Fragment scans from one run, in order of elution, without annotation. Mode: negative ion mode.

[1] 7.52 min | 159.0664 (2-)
mz = [71.0499,78.9186,99.9258,114.9494,115.0401,115.0765,116.9287,123.9021,129.0558,159.0664];
h = [23.07,48.32,15.70,56.15,78.32,46.46,100.00,21.74,6.50,35.64];

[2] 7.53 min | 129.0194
mz = [85.0294,129.0195];
h = [100.00,10.83];

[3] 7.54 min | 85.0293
mz = [85.0294];
h = [100.00];

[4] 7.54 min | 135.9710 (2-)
mz = [79.9571,80.9650,91.6339,105.9605,109.9421,135.9711];
h = [0.56,5.98,3.22,2.51,12.35,100.00];

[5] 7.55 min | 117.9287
mz = [100.9259,116.1085,117.9288];
h = [10.00,0.61,100.00];

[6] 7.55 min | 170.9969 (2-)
mz = [96.9601,98.9911,153.0925,164.0811,170.9972,186.1963];
h = [29.10,2.13,1.29,1.19,100.00,1.23];

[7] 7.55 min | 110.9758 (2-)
mz = [64.5757,64.7697,67.0185,71.4204,75.1656,79.9571,80.1314,80.9650,91.6338,95.9346,95.9523,104.8233,108.9040,110.9759];
h = [0.55,0.50,0.96,0.57,0.55,10.22,0.65,0.74,0.54,3.15,2.65,0.59,0.58,100.00];

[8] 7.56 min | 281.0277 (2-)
mz = [79.9571,85.0294,96.9602,129.0195];
h = [7.81,58.25,8.15,100.00];

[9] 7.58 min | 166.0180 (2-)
mz = [61.9878,79.9571,80.9167,80.9649,100.0404,102.0561,106.9809,124.0075,166.0182];
h = [1.64,11.44,2.73,2.76,0.52,2.43,6.69,2.95,100.00];

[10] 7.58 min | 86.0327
mz = [81.0394,86.0327];
h = [0.86,100.00];

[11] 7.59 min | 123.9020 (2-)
mz = [67.7859,75.9920,79.9570,80.9565,89.1654,91.6338,94.9808,95.9803,95.9840,96.9890,123.9022,135.2373,140.1975];
h = [0.56,0.50,2.98,0.71,0.60,0.70,0.78,1.14,1.09,0.51,100.00,0.56,0.54];

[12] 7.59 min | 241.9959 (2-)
mz = [79.9571,185.0147,197.9869,203.9657,208.0072,218.9763,237.0212,241.9963,252.0212,253.0244];
h = [20.89,7.70,15.61,35.91,16.61,100.00,34.96,22.23,52.78,5.77];

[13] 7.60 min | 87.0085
mz = [57.9169,65.9492,87.0086];
h = [10.73,10.49,100.00];

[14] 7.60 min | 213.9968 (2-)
mz = [61.9879,85.0293,129.0195];
h = [17.72,73.29,100.00];

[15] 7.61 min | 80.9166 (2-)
mz = [80.9166];
h = [100.00];

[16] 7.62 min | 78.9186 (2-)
mz = [78.9186];
h = [100.00];

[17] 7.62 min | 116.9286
mz = [73.0292,99.9259,116.9287];
h = [1.39,11.37,100.00];

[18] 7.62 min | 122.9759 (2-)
mz = [64.9699,79.9571,94.9808,122.9759];
h = [2.31,55.96,50.34,100.00];

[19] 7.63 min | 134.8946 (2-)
mz = [51.0389,56.2596,61.7845,72.5299,76.6426,81.2533,83.1160,107.5929,134.8948,142.2823];
h = [0.57,0.57,0.57,0.68,0.75,0.56,0.68,0.60,100.00,0.65];

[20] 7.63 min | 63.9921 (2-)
mz = [63.9620,63.9921];
h = [5.67,100.00];

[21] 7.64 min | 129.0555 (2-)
mz = [85.0294];
h = [100.00];

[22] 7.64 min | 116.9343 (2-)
mz = [73.0292,99.9259];
h = [10.68,100.00];

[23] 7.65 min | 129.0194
mz = [85.0294,129.0195];
h = [100.00,10.43];

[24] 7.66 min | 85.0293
mz = [85.0293];
h = [100.00];

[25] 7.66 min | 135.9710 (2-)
mz = [80.9649,105.9606,109.9421,135.9711];
h = [5.54,3.38,13.75,100.00];

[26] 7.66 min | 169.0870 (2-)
mz = [55.0183,69.0341,72.2433,82.9608,91.5251,91.6336,97.0659,123.0817,125.0973,169.0872];
h = [1.66,2.61,1.64,1.95,1.65,1.72,3.40,8.34,39.94,100.00];

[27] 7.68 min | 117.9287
mz = [74.9064,100.9260,117.9288];
h = [0.54,9.60,100.00];

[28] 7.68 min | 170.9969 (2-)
mz = [96.9601,98.9911,111.0816,113.0245,127.1129,153.0922,170.9971];
h = [31.13,1.81,1.25,1.47,2.45,1.43,100.00];

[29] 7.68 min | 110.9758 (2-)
mz = [57.9827,65.3947,67.0184,67.9017,79.0758,79.9571,80.9649,87.2182,91.6324,94.0850,94.6540,95.9345,95.9522,99.3002,103.8728,104.0107,110.9758,121.0687];
h = [0.55,0.72,3.47,0.62,0.56,8.94,1.04,0.58,0.71,0.63,0.75,3.32,0.92,0.57,0.57,0.56,100.00,0.59];

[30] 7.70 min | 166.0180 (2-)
mz = [61.9878,79.9571,80.9166,80.9649,102.0561,106.9809,124.0075,166.0181];
h = [0.61,10.44,0.74,2.70,2.80,6.98,3.22,100.00];

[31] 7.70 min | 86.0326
mz = [50.9259,86.0327];
h = [0.65,100.00];

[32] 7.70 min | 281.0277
mz = [85.0293,129.0195];
h = [69.14,100.00];

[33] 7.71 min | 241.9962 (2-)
mz = [79.9571,80.9649,140.0035,155.9890,185.0153,197.9869,203.9655,208.0076,218.9764,219.9794,237.0217,241.9963,252.0212,253.0247];
h = [26.15,4.93,9.49,5.29,8.84,16.00,34.40,17.33,100.00,5.49,28.39,13.22,53.86,5.00];

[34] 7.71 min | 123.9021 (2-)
mz = [60.2701,79.9571,80.9565,81.5263,82.8125,85.7749,94.9810,95.2417,95.9802,95.9842,117.2576,123.9022,134.8823,141.2889];
h = [0.56,3.03,0.68,0.55,0.53,0.50,1.01,0.55,0.51,1.42,0.50,100.00,0.55,0.67];

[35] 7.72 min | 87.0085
mz = [56.8698,58.7501,60.6370,61.3142,66.1528,78.1199,87.0087];
h = [8.91,8.38,8.76,8.23,8.85,9.28,100.00];

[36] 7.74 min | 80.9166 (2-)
mz = [80.9166,80.9649];
h = [100.00,1.54];

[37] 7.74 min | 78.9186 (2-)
mz = [63.9620,78.9186];
h = [1.32,100.00];

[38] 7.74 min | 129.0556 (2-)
mz = [85.0294,129.0559];
h = [100.00,4.81];

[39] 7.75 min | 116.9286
mz = [73.0292,99.9258,116.9287];
h = [1.54,11.34,100.00];

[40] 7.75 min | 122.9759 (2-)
mz = [64.9698,79.9571,94.9808,122.9759];
h = [2.34,53.81,50.20,100.00];

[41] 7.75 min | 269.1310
mz = [62.9637,269.1313];
h = [100.00,52.05];

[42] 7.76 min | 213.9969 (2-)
mz = [61.9879,85.0294,91.6335,129.0195];
h = [18.24,78.27,4.59,100.00];

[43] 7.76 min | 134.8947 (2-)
mz = [81.2957,99.9258,134.8948,142.5851];
h = [0.53,0.85,100.00,0.54];

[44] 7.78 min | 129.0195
mz = [85.0294,129.0195];
h = [100.00,10.22];

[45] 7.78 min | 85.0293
mz = [85.0293];
h = [100.00];

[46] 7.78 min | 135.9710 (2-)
mz = [79.9571,80.9650,105.9605,109.9421,135.9711];
h = [0.74,6.84,2.25,13.43,100.00];

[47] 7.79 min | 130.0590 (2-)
mz = [85.0293,86.0327,130.0592];
h = [27.22,100.00,21.03];

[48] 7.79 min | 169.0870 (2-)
mz = [69.0341,79.9571,97.0659,99.0452,123.0817,125.0973,132.8680,134.8655,136.9914,169.0872];
h = [1.87,1.68,3.64,1.81,7.26,35.33,1.55,4.62,1.71,100.00];

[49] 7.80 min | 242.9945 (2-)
mz = [79.9571,142.0007,155.9888,185.0152,197.9869,198.9906,205.9626,208.0077,218.9765,219.9798,220.9732,237.0219,238.0254,242.9949,252.0212,253.0250,254.0166];
h = [33.69,4.07,4.27,10.15,19.24,4.35,45.63,21.85,31.74,6.46,100.00,32.06,9.81,13.39,70.17,5.04,5.76];

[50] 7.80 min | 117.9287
mz = [100.9259,117.9288];
h = [10.75,100.00];

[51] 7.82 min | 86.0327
mz = [86.0327];
h = [100.00];

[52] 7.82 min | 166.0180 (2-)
mz = [79.9571,80.9649,100.0404,102.0561,106.9809,124.0074,166.0181];
h = [11.11,2.74,0.72,2.20,6.68,3.12,100.00];

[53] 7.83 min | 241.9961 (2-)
mz = [79.9571,80.9650,140.0037,155.9888,185.0152,197.9869,203.9655,208.0076,218.9764,219.9798,236.0139,237.0214,238.0249,241.9962,252.0212,253.0242];
h = [25.83,4.25,8.45,6.35,6.49,15.53,37.77,19.27,100.00,5.79,4.19,34.01,4.89,8.95,55.52,5.86];

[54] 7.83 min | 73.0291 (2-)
mz = [51.2839,54.9469,55.0183,60.2020,63.5410,64.7621,68.0519,73.0291,76.2086,79.8844,80.6859,87.7854];
h = [1.55,2.08,5.82,2.47,2.06,2.51,2.00,100.00,2.25,2.43,2.33,2.56];

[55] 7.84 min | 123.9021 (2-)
mz = [79.9571,94.9808,95.9802,95.9843,123.9022,144.6003];
h = [2.93,0.83,0.66,0.70,100.00,0.50];

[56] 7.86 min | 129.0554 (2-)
mz = [85.0293,129.0559];
h = [100.00,26.15];

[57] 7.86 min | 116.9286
mz = [73.0292,99.9258,116.9286];
h = [2.49,10.66,100.00];

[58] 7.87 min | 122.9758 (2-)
mz = [64.9698,79.9571,94.9808,122.9759];
h = [2.53,61.18,47.00,100.00];

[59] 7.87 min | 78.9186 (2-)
mz = [63.9620,78.9186];
h = [4.44,100.00];

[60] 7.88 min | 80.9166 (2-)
mz = [80.9166,80.9649];
h = [100.00,4.08];

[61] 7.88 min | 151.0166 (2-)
mz = [50.7191,55.3945,58.5898,60.3192,60.5763,77.0278,78.4669,80.9649,91.6330,100.3730,102.8273,111.0363,115.0401,121.7665,128.4049,140.4717,156.7929];
h = [6.57,6.41,5.86,6.08,6.09,7.80,6.20,100.00,8.57,6.54,7.34,7.62,62.26,6.99,7.23,7.95,7.31];

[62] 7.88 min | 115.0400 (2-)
mz = [71.0135,71.0499,97.9315,115.0401];
h = [92.31,42.74,18.24,100.00];

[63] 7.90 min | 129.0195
mz = [85.0293,129.0195];
h = [100.00,11.76];

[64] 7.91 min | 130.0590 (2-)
mz = [85.0294,86.0327,130.0592];
h = [28.71,100.00,14.78];

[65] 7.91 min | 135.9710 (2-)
mz = [79.9570,80.9649,105.9604,109.9421,135.9711];
h = [0.84,6.38,2.17,11.23,100.00];

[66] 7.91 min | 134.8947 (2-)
mz = [99.9258,134.8948];
h = [0.87,100.00];

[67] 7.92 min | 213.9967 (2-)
mz = [61.9879,85.0294,129.0195];
h = [17.76,72.90,100.00];

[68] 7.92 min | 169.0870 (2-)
mz = [69.0342,97.0658,123.0818,125.0973,134.8655,144.3712,169.0872];
h = [4.77,2.07,8.89,32.64,2.77,1.32,100.00];

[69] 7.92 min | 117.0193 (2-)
mz = [73.0292,99.9259];
h = [19.42,100.00];

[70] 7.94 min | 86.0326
mz = [86.0327];
h = [100.00];

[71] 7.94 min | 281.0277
mz = [85.0294,129.0195];
h = [66.70,100.00];

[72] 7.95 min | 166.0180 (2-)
mz = [58.0292,79.9571,80.9650,102.0561,106.9809,124.0075,166.0182];
h = [0.54,11.14,2.41,2.64,6.98,2.88,100.00];

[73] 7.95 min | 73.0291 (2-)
mz = [51.3437,55.0183,60.5411,73.0292,75.2978,75.9937,80.5192];
h = [0.98,11.18,1.33,100.00,0.92,1.02,0.91];

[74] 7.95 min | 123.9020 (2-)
mz = [79.9572,94.9809,95.9845,123.9022];
h = [2.27,0.64,0.69,100.00];

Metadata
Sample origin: Mus musculus
Mass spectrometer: Thermo Exactive Plus Orbitrap
Study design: Mouse bone marrow-derived macrophages were stimulated with LPS, cystine starvation, or both to study a lytic cell death driven by innate immune signaling and metabolic disruption. Polar metabolites were profiled by untargeted HILIC LC-MS in positive and negative modes.
Run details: treatment: LPS; genotype: wild type; material: bone marrow-derived macrophages; method: HILIC, negative mode; time: 9 h
Study: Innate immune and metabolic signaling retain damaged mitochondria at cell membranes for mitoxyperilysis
